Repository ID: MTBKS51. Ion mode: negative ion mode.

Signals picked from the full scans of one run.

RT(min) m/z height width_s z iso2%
7.34 174.822 1.4e1 3 - -
7.35 137.007 4.3e1 29 - -
7.37 168.834 2.5e1 3 - -
7.37 172.833 2.3e1 5 - -
7.37 146.932 1.3e1 6 - -
7.37 134.869 1.0e1 4 - -
7.37 134.985 9.1e0 7 - -
7.38 100.929 1.4e1 3 - -
7.38 162.979 1.0e1 9 - -
7.38 187.849 5.1e0 4 - -
7.39 102.947 2.3e1 30 - -
7.39 242.171 1.4e1 6 - -
7.39 141.868 1.1e1 5 - -
7.40 115.921 2.3e1 6 - -
7.40 118.991 7.1e0 6 - -
7.41 164.837 1.6e1 2 - -
7.41 180.853 8.1e0 5 - -
7.43 134.992 1.1e1 5 - -
7.43 118.931 6.1e0 5 - -
7.44 205.835 8.1e0 6 - -
7.44 101.935 8.0e0 3 - -
7.46 172.829 2.6e1 13 - -
7.46 102.949 1.8e1 5 - -
7.47 114.931 7.6e0 8 - -
7.48 118.990 9.1e0 4 - -
7.48 218.868 8.1e0 4 - -
7.48 165.908 5.1e0 5 - -
7.48 122.893 9.1e0 6 - -
7.49 161.865 1.8e1 6 - -
7.50 162.837 2.7e1 17 - -
7.50 184.858 5.1e0 4 - -
7.51 100.928 1.3e1 6 - -
7.51 114.937 7.1e0 6 - -
7.51 123.898 7.1e0 4 - -
7.52 145.932 6.4e0 7 - -
7.53 125.873 3.0e1 8 - -
7.53 160.843 2.9e1 13 - -
7.53 103.918 1.3e1 15 - -
7.53 134.985 1.0e1 4 - -
7.53 425.099 6.1e0 5 - -
7.54 117.927 1.4e1 6 - -
7.54 159.870 1.3e1 4 - -
7.54 183.014 1.3e1 7 - -
7.54 163.867 7.1e0 3 - -
7.54 577.056 4.4e0 5 - -
7.55 129.864 7.7e0 4 - -
7.55 188.886 4.4e0 3 - -
7.56 118.989 9.9e0 7 - -
7.56 566.032 4.1e0 7 - -
7.58 136.865 8.2e0 7 - -
7.59 172.833 2.5e1 5 - -
7.59 122.893 7.7e0 9 - -
7.60 174.872 1.1e1 4 - -
7.60 199.809 1.1e1 4 - -
7.62 168.838 2.4e1 5 - -
7.62 115.918 2.3e1 11 - -
7.62 178.976 7.1e0 8 - -
7.62 118.922 5.1e0 3 - -
7.63 151.877 5.1e0 6 - -
7.64 197.806 2.2e1 6 - -
7.64 100.928 9.1e0 4 - -
7.64 589.361 6.1e0 4 - -
7.65 137.008 4.3e1 7 - -
7.65 102.947 2.6e1 19 - -
7.65 129.864 5.1e0 4 - -
7.66 153.870 1.1e1 6 - -
7.66 145.925 9.0e0 2 - -
7.66 262.854 7.1e0 4 - -
7.67 170.831 3.1e1 5 - -
7.67 125.876 3.1e1 5 - -
7.67 117.929 1.5e1 7 - -
7.67 199.803 1.1e1 6 - -
7.67 101.935 8.1e0 3 - -
7.67 164.846 5.8e0 3 - -
7.67 187.847 5.5e0 6 - -
7.68 195.812 2.4e1 4 - -
7.69 206.971 1.0e1 4 - -
7.69 134.990 9.1e0 7 - -
7.69 143.103 5.1e0 8 - -
7.70 172.831 2.9e1 11 - -
7.70 153.866 6.0e0 5 - -
7.70 112.978 5.1e0 5 - -
7.70 168.837 1.8e1 5 - -
7.70 118.929 6.1e0 3 - -
7.70 458.158 6.1e0 3 - -
7.70 697.620 4.1e0 3 - -
7.72 174.827 1.7e1 4 - -
7.73 114.931 1.1e1 4 - -
7.74 103.917 1.0e1 6 - -
7.75 118.992 7.0e0 5 - -
7.75 142.874 5.1e0 3 - -
7.75 197.810 2.6e1 9 - -
7.75 162.974 1.0e1 5 - -
7.75 134.986 8.1e0 11 - -
7.75 136.899 7.1e0 3 - -
7.75 263.850 6.1e0 5 - -
7.75 123.905 5.1e0 3 - -
7.76 179.840 7.1e0 5 - -
7.76 100.951 4.1e0 6 - -
7.77 118.927 8.1e0 4 - -
